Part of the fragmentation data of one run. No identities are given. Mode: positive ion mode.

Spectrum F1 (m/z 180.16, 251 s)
{"peaks": [[72.03,4],[87.91,14],[90.12,15],[94.86,3],[97.12,6],[98.03,13],[118.08,12],[120.08,12],[126.00,12],[134.12,15],[135.12,8],[137.95,3],[138.92,20],[147.54,6],[152.18,23],[159.57,26],[161.92,100],[163.10,19],[166.12,3],[168.40,14]]}

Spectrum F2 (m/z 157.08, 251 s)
{"peaks": [[75.25,3],[94.90,4],[96.91,5],[98.10,2],[98.96,4],[100.15,3],[111.00,4],[113.02,3],[114.21,4],[115.81,100],[121.07,12],[124.93,4],[129.01,8],[136.06,5],[138.98,67],[139.86,7],[144.87,2],[147.69,6],[157.14,55]]}

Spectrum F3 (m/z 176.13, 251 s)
{"peaks": [[88.98,8],[93.90,3],[100.73,3],[103.90,4],[114.98,6],[116.09,2],[129.88,24],[131.21,6],[131.89,2],[133.10,2],[133.93,6],[134.96,13],[145.90,14],[146.47,6],[147.98,9],[154.73,23],[155.58,5],[157.94,100],[159.04,24],[161.16,2],[164.11,8],[166.57,8],[167.08,15],[175.97,9]]}

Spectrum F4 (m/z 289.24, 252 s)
{"peaks": [[117.05,4],[126.78,8],[144.92,36],[156.03,4],[157.28,6],[163.05,5],[171.28,6],[174.83,17],[178.03,8],[180.33,8],[194.89,57],[212.74,7],[215.17,17],[215.97,22],[217.28,6],[218.40,9],[230.95,10],[242.96,70],[244.07,6],[245.39,12],[246.22,3],[246.80,5],[247.88,77],[265.32,18],[266.79,5],[271.11,100],[271.91,10],[273.11,10]]}

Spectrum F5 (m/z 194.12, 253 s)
{"peaks": [[58.01,4],[99.91,3],[135.05,26],[137.94,4],[147.84,3],[151.98,4],[152.86,100],[166.02,9],[167.11,2],[170.85,10],[176.07,8],[176.91,5],[194.13,14]]}

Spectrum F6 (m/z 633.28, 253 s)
{"peaks": [[201.00,3],[312.26,15],[330.05,54],[339.09,19],[363.06,22],[382.97,17],[433.09,11],[452.11,5],[488.20,5],[497.70,8],[498.31,65],[499.72,41],[506.37,10],[516.18,64],[519.46,6],[569.04,15],[596.96,7],[615.30,100],[631.29,12]]}

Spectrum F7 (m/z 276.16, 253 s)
{"peaks": [[96.21,3],[148.03,15],[152.14,9],[159.11,4],[171.34,8],[172.16,7],[172.86,3],[183.88,4],[187.18,14],[189.47,6],[200.33,9],[209.29,9],[220.29,5],[229.86,14],[230.37,5],[234.12,14],[234.88,100],[240.12,16],[241.02,36],[258.10,25],[258.99,19],[260.36,4],[266.59,10],[267.68,18],[276.12,16]]}

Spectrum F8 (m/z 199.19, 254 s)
{"peaks": [[68.87,4],[72.15,4],[82.12,2],[82.97,6],[83.93,3],[94.95,3],[95.96,4],[97.03,4],[97.94,10],[99.91,2],[108.17,4],[110.94,10],[112.01,4],[120.97,7],[122.12,3],[123.08,2],[129.05,3],[135.00,2],[139.12,5],[149.05,2],[152.98,7],[157.05,3],[157.90,100],[162.76,3],[181.03,34],[181.90,4],[189.48,2],[199.12,69]]}

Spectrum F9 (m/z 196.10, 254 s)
{"peaks": [[80.79,7],[88.93,50],[89.92,31],[94.87,3],[98.02,6],[107.05,17],[110.09,4],[114.29,3],[125.14,4],[132.97,60],[134.08,53],[138.09,20],[139.13,5],[149.21,5],[149.97,13],[151.03,12],[152.17,22],[153.79,13],[154.88,100],[160.08,3],[161.09,48],[167.90,14],[173.02,4],[175.03,20],[177.07,9],[177.95,54],[179.04,19],[196.08,22]]}

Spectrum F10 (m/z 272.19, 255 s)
{"peaks": [[95.05,12],[98.12,6],[113.96,4],[123.08,100],[130.05,4],[131.12,4],[133.87,6],[140.95,2],[150.09,19],[179.04,2],[187.91,7],[199.36,4],[210.00,6],[215.54,4],[216.20,6],[227.28,7],[230.98,11],[234.06,12],[235.04,3],[236.31,3],[242.11,6],[249.79,16],[253.98,27],[255.06,24]]}

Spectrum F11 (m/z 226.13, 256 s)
{"peaks": [[170.14,2],[184.94,10],[199.06,2],[207.95,5],[209.04,100],[226.18,11]]}

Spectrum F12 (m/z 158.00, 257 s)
{"peaks": [[102.02,12],[106.92,32],[116.86,100],[139.91,5],[158.01,37]]}

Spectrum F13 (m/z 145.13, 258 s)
{"peaks": [[55.95,2],[72.06,7],[73.02,19],[84.98,22],[85.99,2],[86.87,3],[87.98,3],[97.87,2],[99.14,13],[99.94,75],[101.01,6],[101.88,3],[103.03,24],[103.83,27],[108.89,9],[117.01,8],[117.94,7],[121.95,2],[123.98,31],[124.56,6],[126.89,100],[128.09,6],[133.18,7],[145.07,12]]}

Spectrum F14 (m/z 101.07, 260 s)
{"peaks": [[54.87,5],[57.93,6],[58.91,19],[59.91,100],[72.27,8],[73.00,7],[73.96,25],[82.87,55],[83.89,25],[101.12,6]]}

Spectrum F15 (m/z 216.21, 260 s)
{"peaks": [[66.98,3],[100.95,4],[106.11,3],[108.88,9],[117.87,3],[128.31,3],[153.05,3],[155.97,8],[157.03,2],[167.99,7],[170.01,61],[171.11,47],[172.15,10],[173.19,11],[174.04,8],[175.04,100],[175.76,4],[176.29,8],[179.72,5],[184.29,4],[187.94,6],[188.55,4],[189.09,5],[198.05,63],[199.31,12],[207.08,8],[207.73,13],[216.21,2]]}

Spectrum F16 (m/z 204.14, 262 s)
{"peaks": [[80.95,1],[84.00,12],[87.65,1],[95.96,10],[114.89,1],[120.95,20],[129.91,1],[133.11,2],[135.97,1],[144.05,2],[145.08,1],[151.20,1],[157.99,4],[159.11,3],[161.03,1],[161.98,11],[163.08,6],[166.04,1],[168.00,1],[168.86,1],[171.16,1],[175.04,2],[179.85,1],[186.09,5],[187.03,15],[204.08,100]]}

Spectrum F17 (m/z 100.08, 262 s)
{"peaks": [[56.95,5],[57.92,6],[58.99,24],[69.95,2],[71.01,11],[71.84,31],[72.97,1],[78.81,5],[82.95,15],[84.96,3],[100.10,100]]}

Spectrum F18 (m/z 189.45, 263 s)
{"peaks": [[83.89,2],[87.16,3],[89.82,3],[95.84,2],[114.96,7],[116.01,3],[118.92,3],[120.84,3],[124.30,3],[130.99,3],[145.04,6],[146.93,7],[147.84,100],[148.98,14],[153.10,4],[157.26,3],[160.99,7],[165.86,7],[166.94,5],[168.49,8],[170.89,36],[172.09,26]]}

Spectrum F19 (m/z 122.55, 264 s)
{"peaks": [[58.92,3],[78.96,20],[81.11,12],[81.92,2],[87.90,56],[89.00,12],[90.14,22],[92.97,5],[94.03,5],[94.97,49],[96.00,2],[101.36,35],[102.01,100],[103.95,97],[105.10,17],[110.37,7],[111.00,25],[112.96,9],[113.64,24]]}

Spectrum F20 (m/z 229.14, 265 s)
{"peaks": [[82.97,4],[96.93,2],[115.96,20],[128.92,37],[130.03,2],[140.94,4],[146.97,40],[167.26,2],[168.81,3],[170.00,2],[183.01,3],[185.22,2],[186.57,5],[187.93,19],[193.00,10],[211.01,100],[212.07,4],[219.60,3],[229.14,8]]}

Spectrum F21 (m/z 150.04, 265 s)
{"peaks": [[88.06,3],[103.95,2],[105.92,14],[121.91,3],[123.00,2],[129.44,100],[131.85,44],[133.09,25],[138.24,45],[150.04,12]]}

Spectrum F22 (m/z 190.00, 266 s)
{"peaks": [[83.11,4],[86.12,3],[88.08,8],[94.97,7],[109.13,2],[115.02,5],[116.20,6],[119.16,7],[127.08,8],[129.08,4],[130.00,6],[132.08,7],[133.86,3],[144.03,15],[144.94,9],[145.87,5],[146.98,4],[147.95,5],[149.00,86],[150.06,8],[153.16,3],[156.99,5],[165.77,2],[167.03,5],[171.95,44],[172.97,100],[177.46,4],[190.12,14]]}

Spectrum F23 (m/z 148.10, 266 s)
{"peaks": [[88.13,9],[88.95,4],[102.11,46],[102.86,3],[104.09,18],[105.08,7],[106.14,11],[111.88,5],[118.19,3],[120.96,8],[127.28,53],[129.86,100],[131.03,12],[136.20,22],[148.10,40]]}

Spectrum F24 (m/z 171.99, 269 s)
{"peaks": [[71.89,14],[87.86,2],[88.95,100],[89.87,10],[115.98,3],[125.87,65],[130.00,3],[130.99,2],[143.93,3],[154.00,8],[155.00,7],[171.99,11]]}

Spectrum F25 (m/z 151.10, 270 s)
{"peaks": [[63.02,3],[86.76,2],[88.86,100],[106.90,12],[108.94,4],[109.91,39],[123.02,9],[127.87,3],[129.82,35],[130.39,22],[133.01,61],[133.85,3],[138.74,10],[142.05,3],[150.86,5]]}

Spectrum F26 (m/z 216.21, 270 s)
{"peaks": [[70.89,9],[72.88,39],[88.78,4],[111.04,18],[122.81,6],[127.02,65],[128.90,10],[133.08,4],[144.11,6],[145.11,23],[155.01,72],[156.83,13],[158.15,9],[161.01,35],[169.00,7],[171.19,20],[172.09,26],[173.02,82],[174.96,28],[176.03,54],[176.85,7],[185.17,5],[189.10,7],[190.43,6],[194.70,10],[195.83,6],[199.05,100],[199.93,7]]}

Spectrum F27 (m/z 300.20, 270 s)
{"peaks": [[199.09,2],[219.03,79],[220.15,3],[223.98,3],[233.18,2],[236.89,40],[237.49,2],[245.82,2],[247.01,6],[254.22,9],[255.25,3],[258.80,15],[259.88,3],[264.08,11],[277.07,4],[282.11,100],[283.13,8]]}

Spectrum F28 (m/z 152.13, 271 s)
{"peaks": [[88.89,3],[90.01,3],[106.90,4],[107.99,11],[108.99,3],[109.98,4],[110.91,5],[124.11,4],[125.09,3],[131.00,6],[131.55,6],[133.90,20],[134.94,100],[139.05,3],[140.28,6],[151.99,5]]}

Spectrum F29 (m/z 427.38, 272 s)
{"peaks": [[128.82,26],[141.13,8],[148.96,2],[176.91,5],[243.99,5],[251.12,15],[269.06,100],[287.07,53],[315.24,3],[336.95,6],[345.47,3],[373.05,15],[381.24,10],[385.65,5],[390.90,6],[408.18,4],[409.41,3]]}

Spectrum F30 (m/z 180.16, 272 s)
{"peaks": [[83.11,8],[88.07,11],[89.03,9],[89.79,14],[95.79,20],[97.87,11],[107.08,2],[109.17,11],[116.11,6],[120.12,14],[121.00,10],[122.25,14],[135.95,14],[136.83,24],[138.04,79],[138.90,100],[141.84,15],[143.67,3],[151.02,13],[152.23,69],[153.16,16],[156.90,16],[161.83,40],[162.37,15],[163.23,54],[163.81,21],[168.58,15],[180.06,81]]}

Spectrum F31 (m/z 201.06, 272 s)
{"peaks": [[69.83,5],[73.93,13],[82.94,8],[87.05,5],[88.09,5],[94.98,11],[97.17,5],[100.93,14],[109.04,7],[109.93,6],[110.89,18],[114.08,10],[124.13,6],[127.05,7],[128.83,91],[140.90,6],[147.14,5],[154.93,41],[156.18,31],[157.16,5],[159.07,10],[159.91,54],[167.18,9],[169.18,6],[180.10,5],[182.94,100],[184.17,5],[201.24,15]]}

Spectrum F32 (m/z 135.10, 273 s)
{"peaks": [[58.97,4],[61.98,4],[62.88,25],[72.89,20],[86.95,12],[88.92,32],[93.09,19],[93.95,3],[98.93,7],[101.04,11],[102.75,4],[106.89,64],[114.45,12],[116.96,100],[123.55,5],[125.45,5],[135.01,4]]}

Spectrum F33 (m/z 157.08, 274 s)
{"peaks": [[74.92,9],[82.75,2],[84.12,3],[86.05,5],[94.90,5],[96.98,5],[100.03,6],[111.07,9],[113.00,15],[114.15,5],[115.00,3],[115.91,100],[120.88,5],[123.93,2],[125.10,3],[128.99,9],[129.99,6],[134.03,3],[136.54,10],[138.95,98],[140.03,8],[145.23,4],[147.42,6],[147.99,3],[156.95,58]]}

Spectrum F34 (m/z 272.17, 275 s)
{"peaks": [[214.14,3],[219.00,16],[226.83,7],[230.73,5],[236.83,100],[237.35,6],[254.07,45],[254.97,9],[255.47,3],[272.25,3]]}

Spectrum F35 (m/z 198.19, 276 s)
{"peaks": [[68.95,6],[69.85,4],[80.86,7],[81.97,5],[82.87,12],[83.97,9],[94.02,5],[94.96,10],[95.99,4],[96.83,16],[98.08,15],[100.09,8],[100.96,4],[106.99,4],[108.05,6],[109.04,4],[110.95,10],[112.01,7],[121.98,8],[129.15,4],[135.15,3],[139.03,4],[149.00,3],[157.38,7],[157.91,100],[163.11,8],[167.02,3],[180.97,32]]}

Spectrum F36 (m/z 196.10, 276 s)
{"peaks": [[81.15,6],[82.93,6],[84.05,5],[88.73,14],[89.96,11],[93.16,8],[95.12,9],[105.07,11],[107.15,7],[119.13,6],[133.08,9],[134.04,11],[137.00,11],[138.05,9],[149.06,9],[149.96,16],[151.02,8],[152.04,12],[153.34,9],[154.88,100],[160.99,70],[167.60,12],[168.12,5],[172.81,5],[175.12,7],[178.01,57],[178.92,53],[196.15,51]]}

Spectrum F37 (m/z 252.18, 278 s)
{"peaks": [[118.08,3],[133.91,2],[189.00,100],[207.03,80],[209.01,3],[211.01,31],[215.95,3],[234.22,10],[235.00,13],[236.25,3],[252.22,10]]}

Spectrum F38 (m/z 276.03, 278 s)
{"peaks": [[98.95,9],[138.01,8],[177.12,7],[196.22,3],[197.23,8],[203.41,11],[207.04,4],[215.39,8],[221.03,5],[223.09,17],[230.10,31],[232.30,17],[232.90,7],[234.73,100],[240.26,13],[240.87,5],[244.80,2],[248.67,6],[257.92,33],[259.00,8],[260.19,25],[276.19,4]]}

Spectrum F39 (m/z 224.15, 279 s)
{"peaks": [[90.00,8],[90.65,4],[94.94,2],[95.91,2],[114.13,7],[116.07,4],[121.00,8],[124.00,3],[154.94,2],[164.95,34],[177.01,13],[178.04,99],[180.06,5],[182.28,4],[182.82,87],[189.19,21],[196.16,4],[200.91,8],[202.95,5],[205.91,9],[207.07,100],[209.08,3],[212.47,8],[215.32,13],[217.23,4],[224.17,14]]}

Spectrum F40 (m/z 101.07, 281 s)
{"peaks": [[54.97,3],[55.98,3],[58.90,40],[59.87,100],[72.16,3],[72.86,6],[74.12,13],[82.96,43],[83.87,10]]}

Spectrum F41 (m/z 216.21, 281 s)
{"peaks": [[75.12,2],[110.98,12],[116.96,3],[117.95,6],[128.97,5],[133.86,3],[143.01,11],[155.15,5],[157.23,7],[159.98,10],[169.92,33],[171.19,28],[172.04,5],[172.78,14],[174.99,100],[179.76,4],[180.73,5],[185.20,4],[186.40,16],[195.25,5],[198.07,35],[198.97,28],[205.17,5],[216.26,6]]}

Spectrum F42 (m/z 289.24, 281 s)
{"peaks": [[106.95,16],[109.08,8],[116.18,11],[127.22,4],[132.92,3],[141.01,8],[144.87,44],[169.25,9],[183.07,9],[185.11,9],[195.04,16],[208.98,11],[210.98,14],[216.44,45],[224.98,16],[226.63,4],[229.22,13],[231.30,10],[235.92,11],[238.25,16],[242.77,90],[247.74,100],[250.43,23],[252.18,11],[253.29,6],[257.72,18],[259.03,7],[271.07,57]]}

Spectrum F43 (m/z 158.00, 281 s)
{"peaks": [[101.97,9],[106.87,24],[116.00,2],[116.86,100],[139.93,7],[141.00,2],[157.99,36]]}

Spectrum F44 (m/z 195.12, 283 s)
{"peaks": [[88.88,32],[106.73,7],[133.02,40],[135.30,5],[138.06,11],[148.97,6],[151.09,9],[153.05,4],[153.87,100],[163.01,3],[168.09,3],[173.21,4],[174.36,3],[176.57,2],[177.13,38],[180.07,6],[182.75,4],[195.05,10]]}

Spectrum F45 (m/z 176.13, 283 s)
{"peaks": [[57.87,2],[69.95,2],[87.11,2],[88.89,7],[104.84,5],[106.16,2],[115.22,3],[118.08,4],[120.25,3],[129.92,25],[131.20,9],[133.00,6],[133.93,4],[134.68,18],[145.90,36],[148.09,5],[154.81,14],[158.05,100],[158.96,13],[163.73,2],[167.06,21]]}

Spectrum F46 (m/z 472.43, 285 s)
{"peaks": [[150.04,13],[205.95,13],[212.09,78],[231.03,16],[293.16,22],[309.92,4],[326.90,54],[343.78,17],[357.95,21],[372.21,15],[374.42,37],[385.30,19],[409.89,45],[413.28,36],[427.17,34],[430.32,31],[435.75,27],[436.84,100],[472.37,45]]}

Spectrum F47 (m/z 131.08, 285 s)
{"peaks": [[70.05,4],[73.15,2],[74.10,6],[83.09,4],[84.89,77],[85.99,9],[87.02,28],[88.26,3],[89.10,4],[89.93,92],[101.03,16],[109.97,15],[110.55,15],[112.94,77],[113.97,100],[118.93,6],[119.43,6],[130.95,33]]}

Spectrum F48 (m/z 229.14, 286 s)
{"peaks": [[83.00,2],[111.05,3],[115.98,17],[128.95,27],[139.13,3],[146.91,32],[150.92,3],[155.10,4],[170.95,7],[173.16,2],[187.10,3],[187.97,6],[193.16,12],[211.01,100],[212.21,4],[229.19,6]]}

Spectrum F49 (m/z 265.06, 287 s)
{"peaks": [[91.00,5],[95.28,4],[100.12,42],[138.77,8],[153.15,5],[159.27,15],[166.08,10],[174.50,14],[185.29,5],[190.21,5],[203.03,3],[204.98,5],[207.16,10],[209.20,5],[211.87,4],[215.06,13],[216.78,7],[217.31,5],[218.95,100],[222.88,4],[224.02,52],[229.14,18],[233.10,5],[237.14,20],[246.91,53],[248.13,12],[248.97,19],[265.34,13]]}

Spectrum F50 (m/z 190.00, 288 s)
{"peaks": [[70.92,7],[77.86,3],[113.80,3],[116.09,4],[126.95,2],[129.11,3],[129.96,3],[131.03,8],[132.97,4],[143.97,16],[145.00,15],[145.98,19],[147.00,15],[148.13,15],[148.99,100],[159.79,2],[160.87,5],[165.96,16],[166.91,31],[168.60,16],[169.57,6],[172.06,63],[173.01,41],[177.70,3],[178.30,11],[190.04,6]]}

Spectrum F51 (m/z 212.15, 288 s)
{"peaks": [[93.03,3],[93.95,5],[95.85,9],[97.00,5],[110.75,6],[119.25,6],[120.08,5],[127.94,6],[130.23,3],[140.26,6],[141.16,8],[148.94,3],[159.04,4],[166.25,7],[167.20,6],[168.06,8],[170.06,33],[170.91,74],[174.02,7],[176.16,9],[180.15,8],[182.06,2],[183.97,9],[185.19,2],[193.95,50],[195.16,100],[203.14,9],[212.23,77]]}

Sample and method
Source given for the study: sea water
Mass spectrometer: TSQ Vantage (Thermo Scientific)
Material: surface seawater
Setting: coastal bay, surface water
Method: reverse phase LC, TSQ Vantage SRM, ESI
Study: MetaboLights MTBLS293 - GNPS Metabolites from surface seawater collected in Narragansett Bay
